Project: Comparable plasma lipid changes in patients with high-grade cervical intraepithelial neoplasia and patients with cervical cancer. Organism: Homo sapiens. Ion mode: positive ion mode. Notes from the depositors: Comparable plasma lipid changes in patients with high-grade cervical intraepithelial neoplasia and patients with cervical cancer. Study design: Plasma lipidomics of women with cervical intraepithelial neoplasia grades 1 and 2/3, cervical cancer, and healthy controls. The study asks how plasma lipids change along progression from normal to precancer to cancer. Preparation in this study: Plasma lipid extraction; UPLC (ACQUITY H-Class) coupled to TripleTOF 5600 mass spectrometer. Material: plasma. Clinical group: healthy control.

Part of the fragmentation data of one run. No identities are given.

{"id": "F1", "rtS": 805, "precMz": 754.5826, "ions": [[754.5725, 100], [754.5881, 77], [754.5803, 72], [369.3482, 22], [369.3591, 22], [369.3374, 20], [369.3428, 10], [363.2909, 5], [392.2826, 5]]}

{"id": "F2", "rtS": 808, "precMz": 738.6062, "ions": [[738.6161, 100], [738.6046, 72], [738.5969, 61], [369.3479, 50], [369.3425, 45], [369.3533, 39], [669.5535, 17]]}

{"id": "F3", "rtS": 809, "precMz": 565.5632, "ions": [[565.5590, 100], [565.5657, 100], [299.3099, 22], [309.3288, 22]]}

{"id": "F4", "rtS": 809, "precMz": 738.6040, "ions": [[738.6087, 100], [738.5972, 56], [369.3480, 23], [369.3561, 16], [369.3670, 10], [669.5536, 10]]}

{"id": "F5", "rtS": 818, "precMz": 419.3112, "ions": [[419.3125, 100], [127.1426, 10], [275.1548, 10], [71.0873, 5]]}

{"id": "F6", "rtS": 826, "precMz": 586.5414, "ions": [[586.5425, 100], [551.5086, 74], [586.5493, 72], [551.4953, 71], [551.5020, 61], [313.2726, 57], [313.2676, 53], [551.4854, 47], [551.5186, 37], [551.4688, 24], [569.5176, 17]]}

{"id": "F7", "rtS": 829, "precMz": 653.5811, "ions": [[653.5756, 100], [653.5828, 45], [59.0609, 18], [59.0674, 14], [637.2939, 9]]}

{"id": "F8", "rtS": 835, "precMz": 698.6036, "ions": [[698.5945, 100], [698.6058, 75], [369.3590, 34], [369.3536, 30], [295.2321, 20], [663.5792, 20], [295.2249, 15], [369.3400, 15], [277.2159, 10], [295.2103, 10]]}

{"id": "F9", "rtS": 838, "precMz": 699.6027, "ions": [[699.6118, 100], [699.6005, 60], [369.3569, 25], [370.3542, 25], [664.5851, 15], [295.2303, 10], [296.2313, 10], [314.2342, 10], [369.3380, 10]]}

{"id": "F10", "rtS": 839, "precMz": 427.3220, "ions": [[427.3210, 100], [185.1204, 8], [367.2988, 8], [59.0665, 4]]}

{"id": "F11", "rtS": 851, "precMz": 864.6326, "ions": [[864.6377, 100], [864.6252, 98], [809.6497, 13], [835.6411, 13]]}

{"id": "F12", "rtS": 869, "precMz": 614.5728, "ions": [[614.5730, 100], [614.5800, 67], [579.5355, 61], [579.5457, 50], [579.5185, 39], [341.3067, 28], [579.5117, 28], [341.3015, 22]]}

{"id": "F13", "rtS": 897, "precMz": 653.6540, "ions": [[653.6545, 100], [635.6431, 83], [635.6609, 78], [635.6217, 52], [635.6787, 26], [637.3148, 16]]}

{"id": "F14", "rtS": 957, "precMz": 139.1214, "ions": [[139.1235, 100], [139.1185, 67], [97.0742, 11], [97.0770, 11], [64.9264, 5], [67.0624, 5], [69.0461, 5], [70.9635, 5], [80.9508, 5], [81.0779, 5], [83.0605, 5], [97.0352, 5], [110.0871, 5]]}

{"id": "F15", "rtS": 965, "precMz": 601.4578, "ions": [[601.4500, 100], [601.4673, 66], [601.4743, 66], [601.4570, 57], [601.4362, 52], [601.4258, 43], [601.4847, 43], [601.4916, 24], [601.5193, 24], [601.4015, 19], [601.9387, 19], [601.2421, 14], [601.3114, 14], [601.1625, 9]]}

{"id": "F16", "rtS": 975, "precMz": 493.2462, "ions": [[435.2601, 100], [435.2690, 39], [435.2483, 33], [102.1274, 28], [102.1302, 17], [493.2404, 17], [103.1379, 11], [411.2355, 11]]}

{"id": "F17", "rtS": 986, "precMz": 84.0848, "ions": [[84.0846, 100], [56.0639, 7], [69.0565, 7]]}

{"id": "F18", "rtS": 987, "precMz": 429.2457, "ions": [[429.2408, 100], [429.2496, 52], [59.0652, 13], [371.1719, 8]]}

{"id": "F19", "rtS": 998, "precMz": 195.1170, "ions": [[195.1191, 100], [89.0628, 16], [120.9820, 16], [133.0827, 16], [153.0754, 10], [162.9869, 10], [163.0410, 10], [177.1136, 10]]}

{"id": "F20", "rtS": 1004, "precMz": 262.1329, "ions": [[262.1315, 100], [220.1115, 8], [115.0561, 4], [118.9670, 4], [142.0281, 4], [161.0894, 4], [166.9172, 4], [178.0606, 4], [179.0725, 4], [179.1293, 4], [185.0720, 4], [192.1013, 4], [203.8974, 4], [204.0386, 4]]}

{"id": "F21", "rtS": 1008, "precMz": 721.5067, "ions": [[721.5074, 100], [443.3093, 13]]}

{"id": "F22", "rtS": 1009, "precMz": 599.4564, "ions": [[599.3825, 100], [599.4482, 63], [599.4552, 63], [599.3929, 52], [599.4067, 48], [599.4656, 48], [599.4206, 42], [599.4275, 37], [599.4379, 37], [599.4760, 37], [599.3687, 31], [599.4828, 31], [599.4897, 26], [599.5036, 26]]}

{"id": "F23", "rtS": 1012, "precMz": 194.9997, "ions": [[177.0892, 100], [195.0027, 100], [133.0908, 76], [89.0586, 49], [153.0754, 49], [163.0789, 49], [178.1550, 49]]}

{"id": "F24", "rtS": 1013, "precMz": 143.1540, "ions": [[143.1550, 100], [101.1089, 25], [101.1117, 25], [84.0794, 12], [84.0859, 12], [102.0901, 12], [54.8936, 6]]}

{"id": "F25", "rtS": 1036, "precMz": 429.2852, "ions": [[429.2887, 100], [59.0652, 37], [59.0804, 18], [385.1850, 18]]}

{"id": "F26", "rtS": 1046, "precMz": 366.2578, "ions": [[88.1130, 100], [88.1104, 69], [366.2563, 58], [366.2617, 48], [88.1210, 22], [88.0719, 4], [211.1674, 3], [279.0987, 3]]}

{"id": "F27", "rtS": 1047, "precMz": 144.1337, "ions": [[144.1355, 100], [102.0931, 36], [102.1317, 29], [60.0444, 22], [60.0542, 22], [59.0674, 14], [60.0499, 14], [102.0888, 14], [102.1117, 14]]}

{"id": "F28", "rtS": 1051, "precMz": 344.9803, "ions": [[344.9810, 100], [262.9787, 45], [262.9855, 45], [262.9741, 25], [328.2008, 25], [286.9545, 15]]}

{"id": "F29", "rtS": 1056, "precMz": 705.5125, "ions": [[705.4979, 100], [705.4867, 79], [705.5129, 79], [705.5054, 58], [705.4754, 32], [705.5392, 27], [705.5580, 27], [705.3779, 21], [705.4041, 21], [705.4341, 15], [705.4492, 15], [705.4642, 15], [705.5917, 15], [705.6781, 15]]}

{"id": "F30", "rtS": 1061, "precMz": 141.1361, "ions": [[141.1389, 100], [141.1355, 58], [84.0822, 16], [82.0272, 10], [84.0783, 10], [68.9944, 5], [71.0575, 5], [79.0564, 5], [81.0448, 5], [81.0702, 5], [84.0964, 5], [93.0819, 5], [95.0510, 5], [99.0554, 5]]}

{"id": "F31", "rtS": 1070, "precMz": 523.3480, "ions": [[465.2883, 100], [465.2944, 77], [465.3066, 41], [523.3460, 27], [465.3158, 23], [59.0686, 9], [181.0216, 9]]}

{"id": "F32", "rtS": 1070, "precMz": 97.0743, "ions": [[97.0757, 100], [97.0729, 64], [53.0443, 3], [55.0531, 3], [55.0594, 3], [56.0493, 3], [56.0599, 3], [67.0555, 3], [70.0146, 3], [80.0482, 3], [82.0631, 3]]}

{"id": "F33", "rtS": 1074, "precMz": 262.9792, "ions": [[262.9771, 100], [132.1377, 42], [164.9176, 26], [104.9903, 21], [132.1312, 21]]}

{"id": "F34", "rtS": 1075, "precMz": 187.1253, "ions": [[187.1270, 100], [104.9931, 19], [145.0958, 19], [169.9651, 19], [88.0206, 14], [104.9902, 14], [105.0293, 14], [105.0264, 9]]}

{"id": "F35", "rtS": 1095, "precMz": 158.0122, "ions": [[158.0108, 100], [98.9738, 79], [158.0144, 79], [98.9794, 42], [54.9870, 10], [140.0047, 10]]}

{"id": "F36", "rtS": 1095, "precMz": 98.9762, "ions": [[98.9767, 100], [98.9725, 75], [98.9795, 56], [54.9892, 12], [58.0642, 9], [54.9976, 6], [58.0739, 6], [58.0782, 6]]}

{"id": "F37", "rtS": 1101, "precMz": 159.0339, "ions": [[98.9753, 100], [159.0339, 31], [98.9710, 26], [159.0303, 16], [54.9933, 5], [99.0877, 5], [99.9786, 5], [100.0436, 5]]}

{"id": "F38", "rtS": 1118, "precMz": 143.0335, "ions": [[84.0810, 100], [101.0069, 67], [101.1049, 67], [101.1106, 67], [101.1134, 67], [102.0961, 67], [82.9962, 51], [84.0862, 51], [59.0621, 33], [82.9937, 33], [83.0168, 33]]}

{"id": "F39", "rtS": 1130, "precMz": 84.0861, "ions": [[84.0834, 100], [84.0860, 44], [84.0433, 8], [83.9979, 4]]}

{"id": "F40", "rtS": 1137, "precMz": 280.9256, "ions": [[150.0280, 100], [280.9216, 100], [151.0265, 90], [149.0242, 70], [207.0914, 70], [150.0246, 60], [84.0808, 50]]}
